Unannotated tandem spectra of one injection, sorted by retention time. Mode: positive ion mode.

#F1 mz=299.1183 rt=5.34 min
BIG PEAKS [above 40% of base peak] at m/z 83.0506, 209.0800.
MID-SIZE PEAKS [10-40%] at m/z 227.0931, 127.0410, 135.0812, 111.0458, 163.0772, 109.0638, 93.0694.
SMALL PEAKS [below 10%] at m/z 79.0566.

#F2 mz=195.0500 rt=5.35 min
BIG PEAKS [above 40% of base peak] at m/z 105.0693, 103.0551, 79.0543, 93.0696, 91.0546, 121.0653.
MID-SIZE PEAKS [10-40%] at m/z 77.0405, 131.0516, 111.0453, 97.0283.

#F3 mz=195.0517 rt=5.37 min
BIG PEAKS [above 40% of base peak] at m/z 103.0551, 93.0696, 105.0718, 91.0550, 131.0500, 77.0393, 121.0673.
MID-SIZE PEAKS [10-40%] at m/z 79.0544, 121.0285, 93.0328.

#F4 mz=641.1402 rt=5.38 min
BIG PEAKS [above 40% of base peak] at m/z 333.0619.
MID-SIZE PEAKS [10-40%] at m/z 129.0530, 334.0741.
SMALL PEAKS [below 10%] at m/z 495.1042, 85.0292, 71.0504, 441.7599, 145.0526, 291.1214.

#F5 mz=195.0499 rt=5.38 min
BIG PEAKS [above 40% of base peak] at m/z 103.0537, 105.0700, 77.0366, 93.0704, 121.0654, 91.0544.
MID-SIZE PEAKS [10-40%] at m/z 79.0535, 111.0452, 121.0288, 131.0472.

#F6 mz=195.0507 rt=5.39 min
BIG PEAKS [above 40% of base peak] at m/z 103.0554, 105.0695, 91.0544, 77.0384, 93.0704, 79.0536, 121.0641.
MID-SIZE PEAKS [10-40%] at m/z 111.0437, 121.0307, 93.0302.

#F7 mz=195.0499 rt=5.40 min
BIG PEAKS [above 40% of base peak] at m/z 105.0710, 103.0538, 91.0541, 77.0386, 79.0551, 121.0653, 93.0697.
MID-SIZE PEAKS [10-40%] at m/z 131.0494, 149.0581, 111.0428.

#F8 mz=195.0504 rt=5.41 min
BIG PEAKS [above 40% of base peak] at m/z 103.0544, 105.0707, 77.0378, 91.0545, 79.0546, 93.0699, 121.0651.
MID-SIZE PEAKS [10-40%] at m/z 131.0509, 111.0443, 121.0303.

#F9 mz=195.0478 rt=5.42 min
BIG PEAKS [above 40% of base peak] at m/z 103.0538, 105.0703, 77.0383, 91.0546, 93.0697, 79.0546.
MID-SIZE PEAKS [10-40%] at m/z 121.0670, 131.0489, 111.0455, 121.0277.

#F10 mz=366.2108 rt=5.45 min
BIG PEAKS [above 40% of base peak] at m/z 83.0491.
MID-SIZE PEAKS [10-40%] at m/z 307.1510, 225.1115.
SMALL PEAKS [below 10%] at m/z 84.0533, 207.0647, 85.0322, 86.0927, 175.0448, 289.1487, 308.1564.

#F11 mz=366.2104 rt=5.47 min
BIG PEAKS [above 40% of base peak] at m/z 83.0494.
MID-SIZE PEAKS [10-40%] at m/z 225.1171, 307.1530, 207.0677.
SMALL PEAKS [below 10%] at m/z 147.0444, 84.0509, 127.0729, 155.0369, 173.0408, 175.0737.

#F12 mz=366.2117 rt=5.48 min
BIG PEAKS [above 40% of base peak] at m/z 83.0491.
MID-SIZE PEAKS [10-40%] at m/z 225.1117, 307.1520.
SMALL PEAKS [below 10%] at m/z 155.0365, 175.0404, 129.0527, 308.1751, 84.0533, 207.0674, 127.0779.

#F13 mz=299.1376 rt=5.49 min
BIG PEAKS [above 40% of base peak] at m/z 83.0490.
MID-SIZE PEAKS [10-40%] at m/z 153.0938, 179.0678, 161.0615, 209.0828, 151.0774.
SMALL PEAKS [below 10%] at m/z 99.0462, 83.0134, 111.0108, 181.0825.

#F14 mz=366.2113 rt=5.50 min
BIG PEAKS [above 40% of base peak] at m/z 83.0491.
MID-SIZE PEAKS [10-40%] at m/z 225.1109, 307.1550.
SMALL PEAKS [below 10%] at m/z 308.1596, 207.0686, 84.0529, 155.0369, 175.0404, 179.1099, 245.1183.

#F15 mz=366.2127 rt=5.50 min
BIG PEAKS [above 40% of base peak] at m/z 83.0493.
MID-SIZE PEAKS [10-40%] at m/z 225.1108, 307.1545.
SMALL PEAKS [below 10%] at m/z 127.0743, 207.0615, 84.0585, 155.0327, 227.1245, 175.0361, 226.1131.

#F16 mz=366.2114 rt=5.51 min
BIG PEAKS [above 40% of base peak] at m/z 83.0490.
MID-SIZE PEAKS [10-40%] at m/z 307.1584, 225.1129.
SMALL PEAKS [below 10%] at m/z 84.0536, 207.0637, 127.0753, 129.0545, 308.1596, 155.0349, 226.1141.

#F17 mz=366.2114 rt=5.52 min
BIG PEAKS [above 40% of base peak] at m/z 83.0494.
MID-SIZE PEAKS [10-40%] at m/z 225.1112, 307.1568.
SMALL PEAKS [below 10%] at m/z 84.0523, 155.0328, 175.0343, 207.0623, 308.1629, 251.0859, 226.1320.

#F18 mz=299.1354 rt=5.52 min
BIG PEAKS [above 40% of base peak] at m/z 83.0490, 153.0919.
MID-SIZE PEAKS [10-40%] at m/z 179.0695, 161.0635, 111.0089, 133.0661, 151.0751, 179.1134, 154.0958, 105.0690.

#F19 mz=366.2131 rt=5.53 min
BIG PEAKS [above 40% of base peak] at m/z 83.0492.
MID-SIZE PEAKS [10-40%] at m/z 225.1131, 307.1570.
SMALL PEAKS [below 10%] at m/z 226.1259, 207.0672, 84.0518, 155.0318, 129.0577, 308.1600, 127.0754.

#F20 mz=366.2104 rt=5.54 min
BIG PEAKS [above 40% of base peak] at m/z 83.0494.
MID-SIZE PEAKS [10-40%] at m/z 225.1130, 307.1565.
SMALL PEAKS [below 10%] at m/z 84.0513, 207.0636, 226.1141, 155.0378, 308.1485, 127.0778, 231.2565.

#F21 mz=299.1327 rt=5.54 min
BIG PEAKS [above 40% of base peak] at m/z 83.0491, 153.0909.
MID-SIZE PEAKS [10-40%] at m/z 161.0593, 151.0752, 179.0679, 135.0817, 111.0086, 133.0629, 83.0124, 189.0536.

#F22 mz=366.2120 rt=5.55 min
BIG PEAKS [above 40% of base peak] at m/z 83.0499.
MID-SIZE PEAKS [10-40%] at m/z 225.1123, 307.1585.
SMALL PEAKS [below 10%] at m/z 84.0515, 127.0723, 155.0316, 308.1540, 155.0616, 207.0702, 217.1197.

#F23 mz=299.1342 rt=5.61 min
BIG PEAKS [above 40% of base peak] at m/z 83.0489.
MID-SIZE PEAKS [10-40%] at m/z 161.0618, 153.0934, 179.0716, 151.0778, 111.0074, 135.0824, 133.0639, 163.0798, 123.0772.

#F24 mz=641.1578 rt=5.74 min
BIG PEAKS [above 40% of base peak] at m/z 333.0629.
MID-SIZE PEAKS [10-40%] at m/z 334.0682, 163.0404, 325.0939, 129.0560.
SMALL PEAKS [below 10%] at m/z 85.0295, 495.1147, 147.0683, 335.0668, 145.0502.

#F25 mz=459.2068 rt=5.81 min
BIG PEAKS [above 40% of base peak] at m/z 149.0978.
MID-SIZE PEAKS [10-40%] at m/z 311.1513, 167.1074.
SMALL PEAKS [below 10%] at m/z 293.1443, 150.0974, 121.0983, 312.1546, 127.0413, 97.0343, 109.0295.

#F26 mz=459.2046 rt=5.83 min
BIG PEAKS [above 40% of base peak] at m/z 149.0985.
MID-SIZE PEAKS [10-40%] at m/z 311.1499, 167.1058, 150.1120.
SMALL PEAKS [below 10%] at m/z 293.1468, 127.0382, 93.0687, 113.0593, 277.1476, 312.1546.

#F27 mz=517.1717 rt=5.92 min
BIG PEAKS [above 40% of base peak] at m/z 207.0675.
MID-SIZE PEAKS [10-40%] at m/z 369.1180, 208.0674.
SMALL PEAKS [below 10%] at m/z 370.1289, 175.0351, 371.1394, 351.1443, 225.0766, 127.0401, 175.0860.

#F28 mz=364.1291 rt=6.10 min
BIG PEAKS [above 40% of base peak] at m/z 167.0700.
MID-SIZE PEAKS [10-40%] at m/z 168.0750, 149.0648.
SMALL PEAKS [below 10%] at m/z 83.0507, 247.1191, 135.0794, 349.0925, 265.1406, 311.0815, 121.0623.

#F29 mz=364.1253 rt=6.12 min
BIG PEAKS [above 40% of base peak] at m/z 167.0692.
MID-SIZE PEAKS [10-40%] at m/z 83.0486, 121.0663, 125.0597.
SMALL PEAKS [below 10%] at m/z 139.0733, 347.1064, 191.0686, 165.0871, 149.0568, 311.0931.

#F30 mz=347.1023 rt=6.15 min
BIG PEAKS [above 40% of base peak] at m/z 167.0718.
MID-SIZE PEAKS [10-40%] at m/z 121.0672, 79.0565, 125.0604, 93.0717, 168.0731, 119.0829, 83.0489.
SMALL PEAKS [below 10%] at m/z 149.0638, 85.0368.

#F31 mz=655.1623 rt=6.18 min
BIG PEAKS [above 40% of base peak] at m/z 347.0732.
MID-SIZE PEAKS [10-40%] at m/z 348.0857, 509.1263.
SMALL PEAKS [below 10%] at m/z 129.0545, 369.1203, 510.1225, 347.1832, 349.1068, 112.0427.

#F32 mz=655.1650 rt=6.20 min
BIG PEAKS [above 40% of base peak] at m/z 347.0768.
MID-SIZE PEAKS [10-40%] at m/z 348.0881, 509.1333.
SMALL PEAKS [below 10%] at m/z 129.0526, 85.0242, 308.3354, 207.0689, 637.3070, 349.0794, 147.0643.

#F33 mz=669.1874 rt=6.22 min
BIG PEAKS [above 40% of base peak] at m/z 361.0940.
MID-SIZE PEAKS [10-40%] at m/z 523.1381, 362.0914.
SMALL PEAKS [below 10%] at m/z 524.1649, 363.1259, 669.1819, 238.1556.

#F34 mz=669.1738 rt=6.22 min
BIG PEAKS [above 40% of base peak] at m/z 361.0937.
MID-SIZE PEAKS [10-40%] at m/z 362.0938, 523.1467.
SMALL PEAKS [below 10%] at m/z 363.0905, 369.1302, 654.2417, 106.0407, 163.0777, 507.0864, 364.0708.

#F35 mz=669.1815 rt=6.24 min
BIG PEAKS [above 40% of base peak] at m/z 361.0945.
MID-SIZE PEAKS [10-40%] at m/z 362.0964, 523.1474.
SMALL PEAKS [below 10%] at m/z 524.1412, 363.0950, 363.1438, 498.4142, 147.0574, 207.0621, 524.2175.

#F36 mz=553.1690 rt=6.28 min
BIG PEAKS [above 40% of base peak] at m/z 207.0655.
MID-SIZE PEAKS [10-40%] at m/z 208.0667, 369.1161.
SMALL PEAKS [below 10%] at m/z 151.0738, 175.0450, 133.0653, 330.6668, 83.0491, 69.0317, 351.1001.

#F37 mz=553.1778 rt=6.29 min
BIG PEAKS [above 40% of base peak] at m/z 207.0656.
MID-SIZE PEAKS [10-40%] at m/z 208.0671, 369.1187.
SMALL PEAKS [below 10%] at m/z 351.1049, 151.0756, 175.0347, 193.0654, 133.1239, 209.1139, 374.1010.

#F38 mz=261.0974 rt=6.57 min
BIG PEAKS [above 40% of base peak] at m/z 105.0335, 139.0767, 95.0497, 67.0553.
MID-SIZE PEAKS [10-40%] at m/z 105.0709, 79.0537, 121.0663, 124.0518, 197.0955, 77.0392.

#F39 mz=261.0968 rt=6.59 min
BIG PEAKS [above 40% of base peak] at m/z 139.0762, 105.0349, 67.0536, 105.0695, 95.0484, 79.0543.
MID-SIZE PEAKS [10-40%] at m/z 77.0372, 121.0660, 123.0452, 124.0512.

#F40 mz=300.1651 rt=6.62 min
BIG PEAKS [above 40% of base peak] at m/z 167.0712.
MID-SIZE PEAKS [10-40%] at m/z 121.0648, 125.0594, 83.0488, 168.0771.
SMALL PEAKS [below 10%] at m/z 149.0587, 79.0527, 119.0841, 93.0717, 145.0654.

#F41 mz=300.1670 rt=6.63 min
BIG PEAKS [above 40% of base peak] at m/z 167.0707.
MID-SIZE PEAKS [10-40%] at m/z 168.0748, 83.0506, 149.0627.
SMALL PEAKS [below 10%] at m/z 79.0542, 125.0644, 191.0695, 93.0724, 163.0790, 121.0706.

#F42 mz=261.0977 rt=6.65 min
BIG PEAKS [above 40% of base peak] at m/z 139.0774, 105.0347, 105.0703, 79.0538.
MID-SIZE PEAKS [10-40%] at m/z 95.0506, 67.0560, 77.0394, 121.0677, 83.0484, 163.0770.

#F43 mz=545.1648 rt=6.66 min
BIG PEAKS [above 40% of base peak] at m/z 207.0670.
MID-SIZE PEAKS [10-40%] at m/z 175.0390, 208.0706.
SMALL PEAKS [below 10%] at m/z 167.0795, 369.1656, 261.1158, 369.1163, 91.0532, 278.1436.

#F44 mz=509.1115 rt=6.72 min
BIG PEAKS [above 40% of base peak] at m/z 347.0766.
MID-SIZE PEAKS [10-40%] at m/z 348.0822, 85.0294.
SMALL PEAKS [below 10%] at m/z 127.0363, 349.0917, 145.0494, 109.0267, 91.0383, 347.2647, 379.2860.

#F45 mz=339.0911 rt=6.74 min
BIG PEAKS [above 40% of base peak] at m/z 177.0572.
MID-SIZE PEAKS [10-40%] at m/z 145.0318, 178.0611.
SMALL PEAKS [below 10%] at m/z 97.0296, 69.0341, 85.0297, 146.0298, 83.0473, 195.0805, 135.0883.

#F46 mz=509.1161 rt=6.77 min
BIG PEAKS [above 40% of base peak] at m/z 347.0778.
MID-SIZE PEAKS [10-40%] at m/z 348.0854, 85.0294.
SMALL PEAKS [below 10%] at m/z 349.1028, 207.0597, 91.0348, 127.0404, 69.0331, 334.0518, 332.0481.

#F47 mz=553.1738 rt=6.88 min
BIG PEAKS [above 40% of base peak] at m/z 207.0679.
MID-SIZE PEAKS [10-40%] at m/z 208.0678, 175.0425.
SMALL PEAKS [below 10%] at m/z 177.0499, 119.0485, 509.9756, 165.0523, 297.1378, 278.1556, 369.1365.

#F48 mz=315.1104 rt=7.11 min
BIG PEAKS [above 40% of base peak] at m/z 83.0495.
MID-SIZE PEAKS [10-40%] at m/z 84.0511, 167.0524, 149.0952, 191.0742.
SMALL PEAKS [below 10%] at m/z 111.0457, 193.0830, 147.0817, 298.1043, 194.0871.

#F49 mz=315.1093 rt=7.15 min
BIG PEAKS [above 40% of base peak] at m/z 83.0493.
MID-SIZE PEAKS [10-40%] at m/z 111.0422, 193.0897.
SMALL PEAKS [below 10%] at m/z 93.0709, 84.0522, 161.0536, 81.0703, 121.0996, 167.0535, 119.0875.

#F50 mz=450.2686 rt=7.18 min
BIG PEAKS [above 40% of base peak] at m/z 191.1081.
MID-SIZE PEAKS [10-40%] at m/z 242.1715, 192.1090, 209.1162.
SMALL PEAKS [below 10%] at m/z 91.0518, 149.0519, 163.1099, 145.0977, 207.0630, 225.1016.

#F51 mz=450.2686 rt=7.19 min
BIG PEAKS [above 40% of base peak] at m/z 191.1083.
MID-SIZE PEAKS [10-40%] at m/z 242.1756, 192.1098, 145.1012.
SMALL PEAKS [below 10%] at m/z 163.1145, 135.0401, 91.0591, 167.1036, 173.0863, 231.0603.

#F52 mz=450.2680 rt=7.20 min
BIG PEAKS [above 40% of base peak] at m/z 191.1094.
MID-SIZE PEAKS [10-40%] at m/z 242.1753, 163.1165, 145.1052, 209.1242.
SMALL PEAKS [below 10%] at m/z 192.1092, 317.2158, 91.0622, 77.0433, 147.1158.

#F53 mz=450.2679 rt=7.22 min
BIG PEAKS [above 40% of base peak] at m/z 191.1084.
MID-SIZE PEAKS [10-40%] at m/z 242.1780, 192.1133, 91.0527, 209.1209.
SMALL PEAKS [below 10%] at m/z 135.1155, 145.1012, 207.0666, 81.0683, 196.0964.

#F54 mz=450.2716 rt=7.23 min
BIG PEAKS [above 40% of base peak] at m/z 191.1069.
MID-SIZE PEAKS [10-40%] at m/z 242.1841, 192.1165, 147.1204.
SMALL PEAKS [below 10%] at m/z 145.1005, 173.0948, 96.0490, 83.0491, 448.3410.

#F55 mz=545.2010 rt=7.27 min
BIG PEAKS [above 40% of base peak] at m/z 207.0671.
MID-SIZE PEAKS [10-40%] at m/z 369.1190, 208.0698.
SMALL PEAKS [below 10%] at m/z 141.0924, 175.0368, 351.1088, 370.1150, 177.1236, 207.1725, 134.9766.

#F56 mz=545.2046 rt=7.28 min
BIG PEAKS [above 40% of base peak] at m/z 207.0663.
MID-SIZE PEAKS [10-40%] at m/z 369.1196, 208.0696.
SMALL PEAKS [below 10%] at m/z 175.0465, 351.1020, 371.1227, 209.0739, 370.1509, 159.1413, 85.0287.

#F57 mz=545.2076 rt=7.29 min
BIG PEAKS [above 40% of base peak] at m/z 207.0677.
MID-SIZE PEAKS [10-40%] at m/z 208.0698, 369.1204.
SMALL PEAKS [below 10%] at m/z 351.1118, 370.1253, 225.0797, 176.0456, 369.2695, 206.0604, 428.7886.

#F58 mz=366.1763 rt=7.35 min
BIG PEAKS [above 40% of base peak] at m/z 83.0499.
MID-SIZE PEAKS [10-40%] at m/z 207.0702, 175.0383.
SMALL PEAKS [below 10%] at m/z 153.0923, 86.0607, 164.0729, 111.0120, 84.0500, 209.1739, 217.1211.

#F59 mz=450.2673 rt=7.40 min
BIG PEAKS [above 40% of base peak] at m/z 191.1076.
MID-SIZE PEAKS [10-40%] at m/z 242.1769, 192.1133, 145.1033.
SMALL PEAKS [below 10%] at m/z 243.1713, 209.1281, 173.0977, 91.0553, 163.0818, 207.0576.

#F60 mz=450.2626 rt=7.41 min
BIG PEAKS [above 40% of base peak] at m/z 191.1081, 242.1780.
MID-SIZE PEAKS [10-40%] at m/z 192.1047, 91.0559, 163.1116, 145.1024.
SMALL PEAKS [below 10%] at m/z 209.1184, 242.2509, 192.1762, 173.1191.

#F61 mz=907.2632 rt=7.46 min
BIG PEAKS [above 40% of base peak] at m/z 207.0666.
MID-SIZE PEAKS [10-40%] at m/z 369.1201, 208.0665.
SMALL PEAKS [below 10%] at m/z 370.1140, 410.1073, 539.2087, 370.1771.

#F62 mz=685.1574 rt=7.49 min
BIG PEAKS [above 40% of base peak] at m/z 317.0638, 207.0655.
MID-SIZE PEAKS [10-40%] at m/z 369.1180, 318.0739.
SMALL PEAKS [below 10%] at m/z 331.0938, 161.0582, 208.0642, 351.1050, 194.0648, 163.0680.

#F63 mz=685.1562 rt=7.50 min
BIG PEAKS [above 40% of base peak] at m/z 317.0659, 207.0635.
MID-SIZE PEAKS [10-40%] at m/z 318.0785.
SMALL PEAKS [below 10%] at m/z 137.0716, 685.1602, 351.2286, 147.0440, 479.1306, 208.0682, 71.0498.

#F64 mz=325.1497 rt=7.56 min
BIG PEAKS [above 40% of base peak] at m/z 209.0809, 191.0704.
MID-SIZE PEAKS [10-40%] at m/z 145.0671, 147.0828, 163.0776, 111.0459, 83.0489, 192.0724, 125.0260, 210.0860.

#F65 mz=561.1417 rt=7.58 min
BIG PEAKS [above 40% of base peak] at m/z 207.0668.
MID-SIZE PEAKS [10-40%] at m/z 208.0670, 163.0383.
SMALL PEAKS [below 10%] at m/z 175.0384, 209.0718, 543.2395, 207.1941.

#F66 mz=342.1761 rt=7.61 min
BIG PEAKS [above 40% of base peak] at m/z 209.0823.
MID-SIZE PEAKS [10-40%] at m/z 191.0711, 210.0861.
SMALL PEAKS [below 10%] at m/z 163.0758, 247.1329, 147.0783, 145.0667, 83.0494, 111.0442, 192.0776.

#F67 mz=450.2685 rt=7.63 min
BIG PEAKS [above 40% of base peak] at m/z 191.1074.
MID-SIZE PEAKS [10-40%] at m/z 242.1771, 192.1083, 209.1217.
SMALL PEAKS [below 10%] at m/z 173.0967, 145.0993, 105.0721, 163.1099, 193.1172, 92.0728.

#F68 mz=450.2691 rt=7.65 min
BIG PEAKS [above 40% of base peak] at m/z 191.1073.
MID-SIZE PEAKS [10-40%] at m/z 242.1773, 91.0539, 192.1121.
SMALL PEAKS [below 10%] at m/z 145.1057, 173.0954, 209.1163, 163.1151, 243.1767, 135.0406.

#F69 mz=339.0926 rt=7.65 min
BIG PEAKS [above 40% of base peak] at m/z 177.0567, 209.0838.
MID-SIZE PEAKS [10-40%] at m/z 145.0294, 191.0716, 178.0632, 145.0586, 83.0533, 111.0457.
SMALL PEAKS [below 10%] at m/z 117.0337, 147.0811.

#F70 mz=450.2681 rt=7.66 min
BIG PEAKS [above 40% of base peak] at m/z 191.1077.
MID-SIZE PEAKS [10-40%] at m/z 242.1761, 192.1124.
SMALL PEAKS [below 10%] at m/z 145.1002, 91.0543, 173.0968, 209.1169, 163.1181, 147.1180, 149.0621.

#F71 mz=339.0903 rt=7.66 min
BIG PEAKS [above 40% of base peak] at m/z 177.0555.
MID-SIZE PEAKS [10-40%] at m/z 145.0275, 209.0802, 178.0583, 83.0479.
SMALL PEAKS [below 10%] at m/z 191.0848, 207.0867, 117.0313, 247.1409, 251.0961.

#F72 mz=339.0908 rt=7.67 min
BIG PEAKS [above 40% of base peak] at m/z 177.0553.
MID-SIZE PEAKS [10-40%] at m/z 145.0286, 178.0568, 97.0284, 209.0805.
SMALL PEAKS [below 10%] at m/z 117.0332, 149.0597, 147.0849, 161.0858, 146.0315.

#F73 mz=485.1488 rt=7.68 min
BIG PEAKS [above 40% of base peak] at m/z 177.0556, 71.0494.
MID-SIZE PEAKS [10-40%] at m/z 85.0293, 129.0558, 339.1084, 178.0577, 147.0618.
SMALL PEAKS [below 10%] at m/z 339.1759, 83.0465, 127.0518.

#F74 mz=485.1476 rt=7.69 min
BIG PEAKS [above 40% of base peak] at m/z 177.0559, 85.0286.
MID-SIZE PEAKS [10-40%] at m/z 71.0491, 129.0539, 178.0621, 147.0658, 339.1110.
SMALL PEAKS [below 10%] at m/z 207.0686, 305.1051, 217.0888.

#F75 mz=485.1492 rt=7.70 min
BIG PEAKS [above 40% of base peak] at m/z 177.0548.
MID-SIZE PEAKS [10-40%] at m/z 85.0306, 71.0477, 129.0540, 339.1079.
SMALL PEAKS [below 10%] at m/z 179.0732, 217.0800, 127.0407, 340.1019, 321.1081.

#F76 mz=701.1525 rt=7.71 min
BIG PEAKS [above 40% of base peak] at m/z 207.0672.
MID-SIZE PEAKS [10-40%] at m/z 333.0623, 369.1205, 208.0687.
SMALL PEAKS [below 10%] at m/z 370.1206, 175.0420, 351.1191, 334.0663, 147.0421, 347.1770.

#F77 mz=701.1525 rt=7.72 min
BIG PEAKS [above 40% of base peak] at m/z 207.0655.
MID-SIZE PEAKS [10-40%] at m/z 208.0684, 333.0603, 369.1223.
SMALL PEAKS [below 10%] at m/z 351.1071, 334.0941, 175.0434, 334.0576, 370.1482, 209.0674.

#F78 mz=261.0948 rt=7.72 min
BIG PEAKS [above 40% of base peak] at m/z 105.0704.
MID-SIZE PEAKS [10-40%] at m/z 177.0541, 83.0519, 103.0558, 79.0545.
SMALL PEAKS [below 10%] at m/z 91.0541, 106.0771, 159.0449, 77.0380, 121.0687.

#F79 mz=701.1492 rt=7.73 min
BIG PEAKS [above 40% of base peak] at m/z 207.0668.
MID-SIZE PEAKS [10-40%] at m/z 333.0645, 369.1197, 208.0681.
SMALL PEAKS [below 10%] at m/z 351.1100, 370.1281, 175.0407, 334.0698.

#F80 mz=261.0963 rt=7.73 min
BIG PEAKS [above 40% of base peak] at m/z 105.0693.
MID-SIZE PEAKS [10-40%] at m/z 83.0491, 177.0552, 79.0552.
SMALL PEAKS [below 10%] at m/z 103.0532, 121.0709, 133.0652, 106.0738, 91.0549, 93.0698.

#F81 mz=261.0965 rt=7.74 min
BIG PEAKS [above 40% of base peak] at m/z 105.0711.
MID-SIZE PEAKS [10-40%] at m/z 177.0540, 79.0534, 83.0500.
SMALL PEAKS [below 10%] at m/z 93.0685, 103.0534, 121.0673, 91.0552, 106.0730, 133.0689.

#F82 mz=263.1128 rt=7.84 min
BIG PEAKS [above 40% of base peak] at m/z 83.0494.
MID-SIZE PEAKS [10-40%] at m/z 105.0705, 106.0728.
SMALL PEAKS [below 10%] at m/z 177.0509, 147.0835, 133.0635, 165.0916, 181.1512, 83.0102, 84.0528.

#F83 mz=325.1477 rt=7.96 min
BIG PEAKS [above 40% of base peak] at m/z 209.0801, 191.0702.
MID-SIZE PEAKS [10-40%] at m/z 125.0234, 163.0756, 147.0823, 145.0648, 119.0876, 83.0481, 111.0429.
SMALL PEAKS [below 10%] at m/z 210.0885.

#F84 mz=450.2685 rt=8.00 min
BIG PEAKS [above 40% of base peak] at m/z 191.1079.
MID-SIZE PEAKS [10-40%] at m/z 242.1786, 209.1145, 163.1195.
SMALL PEAKS [below 10%] at m/z 192.1107, 91.0520, 173.0914, 243.1853, 207.0600, 145.1084.

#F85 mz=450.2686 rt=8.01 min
BIG PEAKS [above 40% of base peak] at m/z 191.1100, 242.1751.
MID-SIZE PEAKS [10-40%] at m/z 192.1182, 91.0539, 145.1022, 209.1217.
SMALL PEAKS [below 10%] at m/z 163.1130, 173.0908, 191.2258, 181.0388.

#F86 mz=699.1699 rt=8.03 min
BIG PEAKS [above 40% of base peak] at m/z 331.0821, 207.0668.
MID-SIZE PEAKS [10-40%] at m/z 332.0859.
SMALL PEAKS [below 10%] at m/z 332.1534, 331.1849, 333.1077, 208.0743, 369.1368, 361.0902, 207.1379.

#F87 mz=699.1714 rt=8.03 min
BIG PEAKS [above 40% of base peak] at m/z 331.0826.
MID-SIZE PEAKS [10-40%] at m/z 207.0667, 332.0839.
SMALL PEAKS [below 10%] at m/z 369.1164, 333.0888, 493.1393, 361.0953, 208.1042, 208.0634, 97.0230.

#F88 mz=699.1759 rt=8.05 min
BIG PEAKS [above 40% of base peak] at m/z 331.0846.
MID-SIZE PEAKS [10-40%] at m/z 207.0670, 332.0854.
SMALL PEAKS [below 10%] at m/z 208.0714, 699.1796, 333.0836, 369.1207, 207.1413, 351.1055, 361.0834.

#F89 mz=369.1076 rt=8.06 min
BIG PEAKS [above 40% of base peak] at m/z 207.0658.
MID-SIZE PEAKS [10-40%] at m/z 175.0401, 208.0674.
SMALL PEAKS [below 10%] at m/z 147.0426, 172.2067, 81.0351, 71.0505, 83.0515, 69.0336, 109.0297.

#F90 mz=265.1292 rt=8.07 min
BIG PEAKS [above 40% of base peak] at m/z 83.0498.
MID-SIZE PEAKS [10-40%] at m/z 84.0518, 107.0846, 149.0993, 147.0811, 121.0666, 149.0573.
SMALL PEAKS [below 10%] at m/z 91.0558, 111.0461, 94.0730.

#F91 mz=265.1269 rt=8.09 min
BIG PEAKS [above 40% of base peak] at m/z 83.0493.
MID-SIZE PEAKS [10-40%] at m/z 149.0977, 84.0530, 107.0854, 121.0670, 149.0618, 91.0553, 147.0766.
SMALL PEAKS [below 10%] at m/z 105.0747, 93.0708.

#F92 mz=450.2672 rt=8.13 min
BIG PEAKS [above 40% of base peak] at m/z 191.1071.
MID-SIZE PEAKS [10-40%] at m/z 242.1828, 192.1107.
SMALL PEAKS [below 10%] at m/z 163.1085, 91.0550, 145.1056, 209.1395, 173.0915, 105.0720, 135.0410.

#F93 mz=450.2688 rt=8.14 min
BIG PEAKS [above 40% of base peak] at m/z 191.1075.
MID-SIZE PEAKS [10-40%] at m/z 242.1752, 192.1090, 145.1023.
SMALL PEAKS [below 10%] at m/z 91.0567, 163.1134, 209.1187, 147.1189, 105.0679, 81.0700.

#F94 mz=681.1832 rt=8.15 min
BIG PEAKS [above 40% of base peak] at m/z 207.0669.
MID-SIZE PEAKS [10-40%] at m/z 383.0994, 351.1039, 208.0637, 527.1455.
SMALL PEAKS [below 10%] at m/z 435.0947, 277.0655, 384.1030, 209.0727, 323.1857.

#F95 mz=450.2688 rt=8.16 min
BIG PEAKS [above 40% of base peak] at m/z 191.1081.
MID-SIZE PEAKS [10-40%] at m/z 242.1765, 192.1120.
SMALL PEAKS [below 10%] at m/z 145.1017, 209.1173, 163.1132, 91.0535, 173.0993, 243.1818, 149.0611.

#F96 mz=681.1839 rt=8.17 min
BIG PEAKS [above 40% of base peak] at m/z 207.0665.
MID-SIZE PEAKS [10-40%] at m/z 351.1068, 383.0968, 208.0709, 527.1390.
SMALL PEAKS [below 10%] at m/z 277.0721, 435.0968, 457.1455, 352.1121, 436.0824.

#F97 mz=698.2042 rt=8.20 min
BIG PEAKS [above 40% of base peak] at m/z 207.0654.
MID-SIZE PEAKS [10-40%] at m/z 208.0671, 383.1077.
SMALL PEAKS [below 10%] at m/z 527.1489, 557.7910, 290.0811, 282.1143, 331.1004, 339.1054, 147.0574.

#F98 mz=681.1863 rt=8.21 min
BIG PEAKS [above 40% of base peak] at m/z 207.0642.
MID-SIZE PEAKS [10-40%] at m/z 383.0992, 208.0696, 527.1406, 351.1076.
SMALL PEAKS [below 10%] at m/z 277.0662, 435.0832, 436.0898, 458.1345, 457.1453.

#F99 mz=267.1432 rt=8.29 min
BIG PEAKS [above 40% of base peak] at m/z 83.0502.
MID-SIZE PEAKS [10-40%] at m/z 119.0876, 81.0337, 147.0833, 93.0725, 84.0524, 95.0523, 105.0701, 193.0849, 149.0971.

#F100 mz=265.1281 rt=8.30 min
BIG PEAKS [above 40% of base peak] at m/z 83.0496, 81.0337.
MID-SIZE PEAKS [10-40%] at m/z 149.0968, 127.0400.
SMALL PEAKS [below 10%] at m/z 105.0680, 119.0872, 93.0706, 91.0543, 121.0673, 107.0885.

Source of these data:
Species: Eremophila homoplastica
Mass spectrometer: micrOTOF-Q II
Phylogenetic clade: h10
Material: leaf extract
Setting: eremean
Dataset: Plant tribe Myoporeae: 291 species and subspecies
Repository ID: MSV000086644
